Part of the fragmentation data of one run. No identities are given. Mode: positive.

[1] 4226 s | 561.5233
307.2536 (999), 289.2477 (616), 237.1702 (311), 135.1202 (227), 177.1281 (207), 123.1553 (196), 191.1966 (195), 219.1976 (174), 137.1209 (152), 295.3058 (151)

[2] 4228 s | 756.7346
738.4501 (999), 739.7050 (328), 697.6643 (273), 364.2562 (233), 184.0544 (224), 469.4385 (210), 390.2138 (207), 418.2591 (189), 327.1967 (170), 392.3796 (166)

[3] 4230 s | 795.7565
777.7810 (999), 550.6860 (486), 612.6432 (407), 615.6480 (403), 184.0655 (326), 736.7170 (302), 522.5437 (301), 578.5688 (279), 778.7832 (259), 493.8436 (220)

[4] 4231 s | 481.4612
281.2317 (999), 225.2303 (635), 155.0544 (379), 169.1827 (366), 113.1403 (350), 141.0477 (290), 183.1905 (236), 253.2250 (202), 241.1855 (192), 309.2767 (182)

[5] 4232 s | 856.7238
184.0131 (999), 575.6511 (686), 601.6332 (472), 839.8020 (228), 185.0667 (208), 464.3502 (152), 576.5973 (138), 577.9138 (123), 319.1989 (116), 600.5513 (112)

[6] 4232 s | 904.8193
566.5642 (999), 605.5599 (822), 592.6251 (794), 565.5897 (665), 604.5481 (642), 591.6587 (503), 538.5527 (374), 887.8470 (260), 537.6119 (250), 649.6135 (164)

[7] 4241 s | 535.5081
520.1190 (999), 299.3596 (947), 177.1396 (757), 346.3496 (628), 233.1386 (579), 155.1500 (482), 237.2779 (426), 348.1485 (195)

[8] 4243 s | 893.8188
611.6282 (999), 875.7474 (665), 613.0146 (321), 589.4613 (279), 561.6143 (262), 835.0953 (258), 650.6936 (225), 625.6368 (214), 636.5495 (211), 555.7234 (211)

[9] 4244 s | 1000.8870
601.6894 (999), 970.9028 (982), 817.6652 (856), 715.7848 (776), 984.7014 (770), 982.1940 (755), 799.4684 (717), 877.4221 (710), 353.1102 (670), 424.1074 (600)

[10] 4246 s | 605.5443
265.2153 (999), 266.1894 (970), 267.1908 (383), 531.6022 (345), 322.3145 (226), 321.2267 (221), 247.1670 (216), 293.3262 (195), 248.2263 (193), 340.2437 (158)

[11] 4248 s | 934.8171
184.0731 (999), 652.5385 (174), 311.2944 (154), 630.5531 (120), 283.2643 (103), 651.5275 (88), 602.5113 (71), 100.1123 (70), 624.4957 (68), 363.2145 (61)

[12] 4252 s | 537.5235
281.2246 (999), 225.2285 (613), 297.3190 (194), 263.2364 (194), 141.1523 (152), 155.1955 (138), 127.1114 (103), 291.2970 (52), 393.4383 (51), 257.2003 (50)

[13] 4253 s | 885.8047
603.5608 (999), 629.5736 (623), 601.5704 (503), 867.8567 (334), 529.5226 (89), 631.6729 (80), 527.5901 (67), 547.5585 (63), 657.6991 (62), 604.6474 (56)

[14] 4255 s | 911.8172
629.6017 (999), 601.5609 (373), 893.8832 (349), 555.5272 (126), 655.6841 (126), 573.5757 (125), 627.5446 (118), 631.6828 (72), 527.5625 (51), 645.5546 (51)

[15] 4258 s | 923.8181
639.5646 (999), 905.9568 (888), 906.7065 (730), 603.5392 (691), 641.4600 (583), 881.9440 (583), 591.6061 (580), 351.3909 (567), 905.0249 (348), 619.5055 (337)

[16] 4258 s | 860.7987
604.5905 (999), 576.5442 (617), 578.5657 (600), 842.6613 (447), 603.5173 (414), 577.6349 (283), 547.6010 (198), 606.0875 (163), 552.5070 (89), 285.1996 (85)

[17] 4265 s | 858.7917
184.0729 (999), 185.0768 (249), 186.0772 (137), 548.5799 (28), 645.9101 (28), 545.2526 (25), 582.6705 (25), 178.7912 (25), 744.9874 (25), 117.8992 (25)

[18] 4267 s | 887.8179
869.8684 (999), 603.6494 (928), 605.5631 (531), 631.7274 (382), 844.0437 (340), 575.5283 (257), 601.4702 (225), 758.9520 (170), 529.4041 (159), 633.6661 (158)

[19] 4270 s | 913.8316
913.8193 (999), 895.8884 (616), 657.5748 (381), 896.9153 (380), 629.7153 (357), 628.6200 (315), 631.5791 (148), 656.6417 (129), 580.6552 (119), 563.6547 (103)

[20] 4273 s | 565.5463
309.3528 (999), 307.3488 (499), 252.9695 (485), 290.3167 (397), 239.0888 (280), 235.2416 (278), 282.3003 (240), 264.2835 (210), 225.2814 (199), 325.0909 (199)

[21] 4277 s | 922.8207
625.5452 (999), 639.6948 (854), 640.7863 (850), 613.5563 (580), 905.0525 (533), 577.6049 (411), 905.8605 (378), 668.5444 (377), 866.6869 (341), 584.9583 (326)

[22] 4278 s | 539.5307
226.2146 (999), 282.2364 (623), 225.2418 (479), 281.3460 (457), 141.1241 (448), 298.2511 (423), 152.9977 (316), 309.2898 (286), 227.1976 (271), 521.3276 (264)

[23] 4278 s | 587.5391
307.2355 (999), 289.2235 (552), 529.4650 (312), 569.6451 (298), 319.2346 (269), 305.3027 (182), 135.0469 (170), 321.3578 (161), 191.1938 (158), 333.3692 (150)

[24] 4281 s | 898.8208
629.5327 (999), 614.8445 (565), 642.7333 (438), 881.8612 (341), 355.0925 (293), 531.4812 (277), 364.4247 (252), 577.3606 (230), 616.3316 (228), 643.7395 (224)

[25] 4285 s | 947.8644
947.8762 (999), 887.9307 (460), 605.6709 (449), 930.1360 (252), 603.7787 (208), 577.5851 (167), 913.0754 (163), 663.7770 (154), 665.6389 (152), 631.7338 (144)

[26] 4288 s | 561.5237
281.2499 (999), 307.3181 (935), 319.2093 (542), 225.2693 (440), 245.2402 (409), 321.3701 (382), 263.2480 (261), 163.1429 (228), 289.3190 (198), 305.3213 (197)

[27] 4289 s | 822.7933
184.0730 (999), 549.4851 (176), 577.5165 (164), 523.4704 (128), 297.7755 (61), 583.3124 (55), 551.5062 (53), 678.4680 (51), 558.5640 (50), 419.1767 (50)

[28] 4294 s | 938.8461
921.8783 (999), 592.6196 (463), 593.6318 (223), 655.5726 (190), 589.7045 (130), 591.4919 (126), 653.6393 (123), 654.6370 (122), 652.6276 (116), 921.2078 (74)

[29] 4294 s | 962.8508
617.6482 (999), 945.9098 (885), 679.7460 (380), 651.6003 (164), 680.7102 (97), 663.6140 (89), 681.7346 (88), 635.6022 (67), 682.7432 (56), 641.6040 (55)

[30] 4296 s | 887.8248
633.6434 (999), 605.5488 (879), 604.6667 (640), 606.5977 (635), 607.6466 (629), 871.7651 (390), 632.6216 (318), 579.9469 (200), 576.7005 (138), 530.5223 (129)

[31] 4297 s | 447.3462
137.0722 (999), 289.1661 (954), 430.0440 (870), 429.2436 (860), 431.1890 (812), 412.4444 (758), 141.1860 (637), 381.2815 (630), 411.4516 (551), 373.1293 (291)

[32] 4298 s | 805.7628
779.8602 (999), 800.4392 (202), 523.6360 (139), 489.0162 (123)

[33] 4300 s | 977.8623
695.4873 (999), 917.6436 (574), 574.5106 (384), 958.9298 (360), 673.6538 (300), 716.6697 (271), 960.2871 (253), 373.0458 (203), 935.6709 (190), 914.9403 (185)

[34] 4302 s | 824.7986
551.6105 (999), 565.6331 (823), 640.3307 (821), 550.6183 (762), 587.6256 (750), 807.2823 (713), 523.3394 (700), 493.4887 (682), 782.1575 (587), 816.0653 (587)

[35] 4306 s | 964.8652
947.8522 (999), 964.8722 (349), 617.6240 (270), 679.6690 (115), 619.6954 (95), 665.7306 (95), 930.0181 (86), 637.6747 (73), 683.3197 (64), 680.7299 (55)

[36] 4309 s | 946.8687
929.9706 (999), 646.5940 (716), 647.6022 (687), 632.6213 (357), 618.5807 (352), 619.5446 (343), 633.6035 (307), 645.6246 (257), 605.6140 (227), 661.7333 (155)

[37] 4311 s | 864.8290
847.9850 (999), 565.5746 (664), 591.5663 (475), 564.6075 (340), 590.7205 (285), 563.7913 (246), 847.2944 (158), 589.7078 (119), 577.6506 (92), 551.5336 (41)

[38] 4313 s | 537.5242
281.2197 (999), 225.1432 (420), 297.3140 (266), 263.3067 (208), 141.1033 (205), 155.1250 (188), 127.0756 (162), 169.2085 (146), 239.1635 (82), 520.1840 (75)

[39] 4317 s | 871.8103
589.5806 (999), 615.5950 (215), 603.5415 (156), 629.6160 (86), 321.2520 (78), 617.6233 (55), 853.8519 (53), 587.6815 (41), 563.6160 (31), 571.6497 (31)

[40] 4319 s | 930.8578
631.6203 (999), 603.6099 (569), 607.5953 (513), 913.7560 (460), 629.6660 (311), 657.5587 (107), 605.6695 (99), 633.6416 (63), 661.6707 (62), 630.9769 (60)

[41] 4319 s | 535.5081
281.2384 (999), 307.3154 (871), 237.1151 (609), 263.3169 (516), 295.1741 (459), 225.1465 (288), 269.2249 (264), 191.2092 (234), 219.1420 (214), 289.3399 (210)

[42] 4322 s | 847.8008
591.6143 (999), 590.5883 (760), 565.5671 (586), 564.6976 (436), 589.6696 (237), 605.5879 (202), 563.6002 (201), 578.7041 (185), 829.9637 (160), 604.5945 (112)

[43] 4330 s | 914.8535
897.8777 (999), 615.7122 (310), 603.5979 (108), 630.6084 (107), 641.7008 (98), 563.7095 (86), 659.7668 (77), 655.9938 (74), 657.4144 (65), 507.5103 (56)

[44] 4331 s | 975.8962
957.6772 (999), 313.2413 (653), 606.5612 (653), 646.6862 (631), 863.9094 (604), 709.6223 (591), 576.8890 (583), 449.1691 (535), 754.6199 (500), 673.5931 (477)

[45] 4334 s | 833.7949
184.0731 (999), 185.0767 (273), 186.0778 (169), 257.2473 (113), 271.2640 (80), 417.5057 (47), 568.9073 (44), 111.1175 (42), 599.5649 (40), 366.8100 (40)

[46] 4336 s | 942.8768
925.8746 (999), 686.7574 (133), 592.6108 (122), 942.8687 (101), 685.7899 (96), 924.9149 (95), 643.6190 (86), 593.5916 (79), 659.7046 (57), 604.5184 (53)

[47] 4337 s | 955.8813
937.9642 (999), 673.8606 (884), 574.5931 (738), 937.1705 (690), 897.6848 (620), 894.2463 (554), 938.9784 (554), 924.3242 (533), 713.7086 (395), 632.6340 (362)

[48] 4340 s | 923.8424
591.5842 (999), 641.6753 (437), 655.6295 (260), 905.8892 (220), 613.5508 (210), 653.6000 (204), 683.6456 (152), 681.6813 (146), 315.2555 (145), 563.6292 (134)

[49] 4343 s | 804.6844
183.9614 (999), 663.5630 (105), 185.0239 (61), 708.6523 (53), 744.1782 (49), 701.4703 (41), 186.0873 (41), 706.7032 (40), 604.7034 (40), 798.7618 (34)

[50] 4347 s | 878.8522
577.6821 (999), 819.7589 (713), 820.6829 (570), 578.5104 (504), 862.0439 (475), 851.8448 (327), 579.7080 (311), 557.5679 (221), 551.5420 (220), 604.7612 (200)

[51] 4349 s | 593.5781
309.3294 (999), 308.2550 (985), 336.3633 (960), 318.3190 (801), 310.3391 (773), 281.2053 (738), 335.3440 (730), 169.1901 (598), 317.3329 (555), 282.2720 (512)

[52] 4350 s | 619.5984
363.4203 (999), 345.3925 (553), 391.4189 (482), 309.3372 (358), 373.3883 (351), 377.3825 (320), 337.3608 (320), 307.2515 (295), 281.2697 (245), 351.4009 (224)

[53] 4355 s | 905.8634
606.6595 (999), 604.6534 (507), 605.4468 (483), 577.5574 (473), 889.0315 (356), 632.6998 (329), 578.5954 (299), 631.7146 (248), 580.7948 (157), 870.8525 (147)

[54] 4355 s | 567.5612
310.2849 (999), 169.0879 (357), 298.2609 (348), 254.3021 (327), 311.2594 (287), 197.2296 (245), 141.1736 (227), 309.2935 (221), 184.1408 (200), 183.2338 (189)

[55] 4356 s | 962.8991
578.5887 (999), 689.6674 (919), 663.6544 (886), 662.6830 (783), 945.9287 (708), 579.5554 (695), 688.6890 (652), 577.5862 (384), 661.7096 (338), 606.6075 (228)

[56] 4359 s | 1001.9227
983.9252 (999), 473.5767 (608), 646.6204 (590), 735.9774 (553), 625.5623 (510), 619.7557 (414), 425.9702 (407), 579.4489 (310), 548.7855 (309), 718.2661 (293)

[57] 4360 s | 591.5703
309.3487 (999), 323.3397 (454), 253.2756 (393), 307.2812 (285), 183.1725 (273), 291.3190 (270), 281.2827 (251), 169.1281 (243), 335.3986 (229), 289.2992 (185)

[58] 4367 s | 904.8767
605.5575 (999), 577.5020 (455), 603.5540 (447), 631.5964 (339), 887.8224 (278), 604.5366 (129), 633.6252 (36), 579.6267 (33), 659.6827 (32), 606.3788 (30)

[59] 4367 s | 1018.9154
95.0856 (999), 97.1013 (869), 713.6455 (727), 744.8715 (725), 109.1016 (678), 100.1120 (669), 714.6560 (631), 123.1155 (617), 337.2773 (617), 244.0858 (609)

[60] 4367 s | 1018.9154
736.7570 (999), 735.7152 (930), 737.8007 (498), 1002.1625 (443), 673.6898 (398), 625.5366 (395), 709.7954 (391), 623.6804 (388), 624.6245 (339), 708.6917 (299)

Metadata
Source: Homo sapiens
Acquired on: LTQ Orbitrap Velos
Preparation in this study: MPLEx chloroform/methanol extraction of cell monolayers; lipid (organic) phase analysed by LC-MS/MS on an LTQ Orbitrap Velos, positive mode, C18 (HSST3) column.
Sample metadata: extract: MPLEx chloroform/methanol, organic phase (lipids); treatment: mock infection; time: 24 h; material: cultured lung cells, lipid extract; strain: Calu-3; method: lipidomics LC-MS/MS, positive mode, C18 column, LTQ Orbitrap Velos
Study: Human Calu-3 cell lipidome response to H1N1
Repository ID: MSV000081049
